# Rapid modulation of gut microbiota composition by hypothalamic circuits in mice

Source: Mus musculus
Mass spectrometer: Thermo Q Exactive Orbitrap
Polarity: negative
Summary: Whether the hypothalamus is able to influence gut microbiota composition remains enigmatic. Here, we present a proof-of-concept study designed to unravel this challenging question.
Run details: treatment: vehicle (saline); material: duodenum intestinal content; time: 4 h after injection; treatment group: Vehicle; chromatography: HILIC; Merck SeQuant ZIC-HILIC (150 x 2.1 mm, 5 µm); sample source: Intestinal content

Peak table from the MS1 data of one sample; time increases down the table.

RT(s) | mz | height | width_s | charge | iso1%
433 | 103.0047 | 2.1e5 | 62 | - | -
433 | 124.9562 | 1.8e5 | 72 | - | -
433 | 152.9874 | 1.4e5 | 23 | - | -
433 | 215.0025 | 1.1e5 | 20 | - | -
433 | 183.0052 | 1.1e5 | 66 | - | -
433 | 427.2926 | 7.8e4 | 20 | - | -
433 | 171.0786 | 7.3e4 | 23 | - | -
433 | 140.0366 | 6.1e4 | 13 | - | -
433 | 150.9926 | 5.0e4 | 69 | - | -
436 | 220.7672 | 6.5e5 | 13 | - | -
436 | 393.0648 | 5.1e5 | 13 | - | -
436 | 252.9352 | 4.8e5 | 13 | - | -
436 | 254.9332 | 4.7e5 | 13 | - | -
436 | 399.2748 | 4.7e5 | 13 | 1 | 25
436 | 317.0548 | 4.3e5 | 10 | - | -
436 | 258.9820 | 3.6e5 | 13 | - | -
436 | 73.0296 | 3.2e5 | 66 | - | -
436 | 473.0210 | 2.9e5 | 13 | - | -
436 | 91.0272 | 2.4e5 | 30 | - | -
436 | 226.7613 | 2.2e5 | 10 | - | -
436 | 160.0448 | 2.1e5 | 23 | - | -
436 | 83.0255 | 2.1e5 | 66 | - | -
436 | 439.2931 | 1.4e5 | 13 | - | -
436 | 221.0306 | 1.2e5 | 29 | - | -
436 | 327.2335 | 1.1e5 | 33 | - | -
436 | 90.9951 | 1.1e5 | 33 | - | -
436 | 401.2914 | 8.6e4 | 23 | - | -
436 | 156.0062 | 5.6e4 | 59 | - | -
436 | 311.2229 | 4.9e4 | 20 | - | -
436 | 118.0522 | 4.5e4 | 39 | - | -
436 | 161.0105 | 4.4e4 | 30 | - | -
439 | 635.1342 | 6.4e5 | 13 | - | -
439 | 291.0751 | 5.6e5 | 10 | - | -
439 | 279.2327 | 4.2e5 | 62 | 1 | 22
439 | 139.0148 | 3.3e5 | 13 | - | -
439 | 418.0270 | 2.5e5 | 16 | - | -
439 | 325.2385 | 1.3e5 | 33 | - | -
439 | 810.5299 | 1.1e5 | 17 | - | -
439 | 138.9991 | 1.1e5 | 13 | - | -
439 | 158.0833 | 1.1e5 | 49 | - | -
439 | 80.9144 | 7.6e4 | 13 | - | -
439 | 327.2540 | 5.0e4 | 26 | - | -
439 | 114.0209 | 5.0e4 | 39 | - | -
443 | 281.0170 | 6.5e5 | 13 | - | -
443 | 313.0234 | 6.1e5 | 13 | - | -
443 | 236.9712 | 5.2e5 | 17 | - | -
443 | 140.0075 | 5.1e5 | 13 | - | -
443 | 80.9628 | 4.2e5 | 13 | - | -
443 | 64.9702 | 2.9e5 | 17 | - | -
443 | 81.9650 | 2.5e5 | 13 | - | -
443 | 323.0026 | 2.4e5 | 13 | - | -
443 | 79.9567 | 2.3e5 | 20 | - | -
443 | 273.0282 | 1.5e5 | 13 | - | -
443 | 82.7604 | 1.2e5 | 13 | - | -
443 | 452.3019 | 1.0e5 | 109 | - | -
443 | 289.0595 | 1.0e5 | 13 | - | -
443 | 592.8649 | 7.5e4 | 17 | - | -
443 | 288.1132 | 6.7e4 | 13 | - | -
443 | 79.9552 | 6.7e4 | 49 | - | -
443 | 94.0054 | 6.6e4 | 59 | - | -
443 | 122.0009 | 4.3e4 | 49 | - | -
446 | 139.0025 | 6.2e5 | 23 | - | -
446 | 319.0704 | 4.5e5 | 17 | - | -
446 | 786.5307 | 4.3e5 | 13 | 1 | 40
446 | 254.9816 | 3.8e5 | 17 | - | -
446 | 135.0325 | 3.2e5 | 30 | - | -
446 | 285.0280 | 1.5e5 | 13 | - | -
446 | 349.0448 | 1.4e5 | 20 | - | -
446 | 139.0523 | 1.2e5 | 13 | - | -
446 | 84.9912 | 7.3e4 | 43 | - | -
446 | 168.9821 | 5.5e4 | 13 | - | -
446 | 122.0260 | 4.4e4 | 33 | - | -
449 | 266.0878 | 6.9e5 | 13 | - | -
449 | 326.2085 | 3.7e5 | 10 | - | -
449 | 96.0099 | 1.3e5 | 59 | - | -
449 | 220.0828 | 1.1e5 | 13 | - | -
449 | 162.9836 | 1.1e5 | 78 | - | -
449 | 90.9936 | 8.5e4 | 82 | - | -
449 | 160.8980 | 4.3e4 | 36 | - | -
453 | 207.9947 | 7.4e5 | 13 | 2 | 15
453 | 244.0047 | 5.4e5 | 13 | 1 | 12
453 | 223.0464 | 4.5e5 | 16 | - | -
453 | 328.2243 | 3.9e5 | 13 | - | -
453 | 136.8644 | 3.6e5 | 39 | - | -
453 | 283.0780 | 3.3e5 | 13 | - | -
453 | 213.0079 | 2.7e5 | 13 | - | -
453 | 90.9809 | 2.7e5 | 43 | - | -
453 | 674.3241 | 2.5e5 | 10 | - | -
453 | 177.0415 | 1.3e5 | 20 | - | -
453 | 193.0361 | 1.1e5 | 49 | - | -
453 | 434.0223 | 1.0e5 | 30 | - | -
453 | 96.9610 | 7.7e4 | 59 | - | -
453 | 84.0096 | 7.0e4 | 62 | - | -
453 | 306.0160 | 6.4e4 | 16 | - | -
453 | 140.0366 | 5.9e4 | 36 | - | -
453 | 165.0316 | 5.9e4 | 62 | - | -
453 | 196.0552 | 4.9e4 | 20 | - | -
456 | 152.0034 | 9.2e5 | 10 | - | -
456 | 214.0575 | 8.5e5 | 10 | - | -
456 | 128.9343 | 7.5e5 | 66 | - | -
456 | 80.9752 | 7.1e5 | 148 | - | -
456 | 225.0079 | 5.0e5 | 13 | - | -
456 | 189.0358 | 4.1e5 | 20 | - | -
456 | 297.0462 | 2.5e5 | 20 | - | -
456 | 337.0413 | 2.0e5 | 16 | - | -
456 | 61.9863 | 1.3e5 | 33 | - | -
456 | 144.9929 | 1.1e5 | 66 | - | -
456 | 155.8753 | 1.1e5 | 39 | - | -
456 | 172.0268 | 8.8e4 | 39 | - | -
456 | 126.9063 | 6.8e4 | 62 | - | -
456 | 159.0673 | 5.9e4 | 36 | - | -
456 | 82.9465 | 5.8e4 | 49 | - | -
456 | 322.9569 | 5.4e4 | 13 | - | -
456 | 63.5051 | 4.9e4 | 13 | - | -
456 | 118.0173 | 3.5e4 | 13 | - | -
459 | 134.8664 | 8.4e5 | 39 | - | -
459 | 318.9631 | 5.0e5 | 26 | - | -
459 | 595.2890 | 4.9e5 | 20 | 1 | 29
459 | 498.2889 | 4.6e5 | 16 | 1 | 28
459 | 71.0139 | 3.8e5 | 16 | - | -
459 | 82.9723 | 2.8e5 | 46 | - | -
459 | 513.2716 | 7.8e4 | 29 | - | -
459 | 116.9084 | 7.1e4 | 43 | - | -
459 | 138.0321 | 6.2e4 | 59 | - | -
459 | 194.1042 | 5.1e4 | 16 | - | -
459 | 84.9436 | 5.0e4 | 39 | - | -
462 | 660.3431 | 6.8e5 | 10 | 1 | 40
462 | 461.2487 | 6.3e5 | 13 | 1 | 13
462 | 281.0513 | 5.3e5 | 30 | 1 | 15
462 | 543.1530 | 4.8e5 | 13 | - | -
462 | 197.0131 | 2.7e5 | 43 | - | -
462 | 340.2244 | 2.3e5 | 13 | - | -
462 | 413.2769 | 2.0e5 | 26 | - | -
462 | 138.8614 | 7.6e4 | 29 | - | -
462 | 137.0368 | 7.1e4 | 69 | - | -
462 | 126.0210 | 5.5e4 | 39 | - | -
462 | 138.9720 | 5.0e4 | 49 | - | -
466 | 569.0974 | 8.1e5 | 13 | 1 | 21
466 | 367.0521 | 8.0e5 | 16 | - | -
466 | 506.3247 | 5.3e5 | 16 | - | -
466 | 261.1276 | 5.2e5 | 23 | - | -
466 | 208.9863 | 3.5e5 | 36 | - | -
466 | 690.3193 | 3.4e5 | 16 | 1 | 32
466 | 254.9509 | 2.7e5 | 16 | - | -
466 | 135.0326 | 2.4e5 | 13 | - | -
466 | 276.0359 | 2.0e5 | 26 | - | -
466 | 279.0356 | 1.8e5 | 29 | - | -
466 | 91.0150 | 9.9e4 | 66 | - | -
466 | 374.2087 | 8.0e4 | 13 | - | -
466 | 157.8729 | 5.3e4 | 33 | - | -
466 | 289.0674 | 5.1e4 | 49 | - | -
469 | 302.9679 | 7.8e5 | 13 | - | -
469 | 309.0463 | 6.6e5 | 16 | - | -
469 | 304.9650 | 4.8e5 | 13 | - | -
469 | 321.0462 | 4.5e5 | 20 | - | -
469 | 599.3202 | 4.0e5 | 10 | - | -
469 | 201.9948 | 3.1e5 | 13 | - | -
469 | 597.3034 | 2.3e5 | 10 | - | -
469 | 182.9974 | 2.0e5 | 39 | - | -
469 | 336.9290 | 1.9e5 | 13 | - | -
469 | 338.9261 | 1.5e5 | 16 | - | -
469 | 178.0519 | 1.3e5 | 36 | - | -
469 | 144.0678 | 1.1e5 | 26 | - | -
469 | 467.2992 | 1.1e5 | 16 | - | -
469 | 127.0049 | 9.6e4 | 26 | - | -
469 | 90.9896 | 6.4e4 | 69 | - | -
469 | 304.2366 | 6.1e4 | 29 | - | -
469 | 136.0527 | 5.2e4 | 39 | - | -
472 | 227.1407 | 5.7e5 | 13 | - | -
472 | 266.0879 | 5.4e5 | 23 | 1 | 9
472 | 204.1247 | 4.7e5 | 13 | - | -
472 | 90.9812 | 2.8e5 | 23 | - | -
472 | 220.0830 | 2.5e5 | 20 | - | -
472 | 474.2627 | 1.9e5 | 13 | - | -
472 | 226.0126 | 1.1e5 | 29 | - | -
472 | 187.0984 | 9.5e4 | 53 | - | -
472 | 313.2386 | 8.5e4 | 59 | - | -
472 | 154.9997 | 7.9e4 | 53 | - | -
472 | 126.0321 | 7.2e4 | 39 | - | -
472 | 204.0670 | 7.2e4 | 49 | - | -
472 | 202.1093 | 5.9e4 | 29 | - | -
472 | 153.0318 | 5.2e4 | 39 | - | -
475 | 68.9958 | 6.7e5 | 43 | - | -
475 | 399.2614 | 4.1e5 | 16 | - | -
475 | 135.0328 | 2.6e5 | 23 | - | -
475 | 245.9843 | 2.1e5 | 23 | - | -
475 | 130.0521 | 1.6e5 | 66 | - | -
475 | 160.0448 | 1.4e5 | 33 | - | -
475 | 146.9398 | 1.1e5 | 49 | - | -
475 | 253.0313 | 9.5e4 | 26 | - | -
475 | 102.0206 | 7.9e4 | 72 | - | -
475 | 117.0571 | 6.5e4 | 62 | - | -
475 | 375.2754 | 6.3e4 | 69 | - | -
475 | 295.2278 | 5.7e4 | 59 | - | -
475 | 109.0420 | 5.1e4 | 16 | - | -
475 | 311.2229 | 4.5e4 | 23 | - | -
479 | 231.9319 | 9.3e5 | 13 | - | -
479 | 149.0465 | 7.3e5 | 13 | - | -
479 | 204.0307 | 6.3e5 | 13 | - | -
479 | 326.2086 | 3.7e5 | 16 | 1 | 20
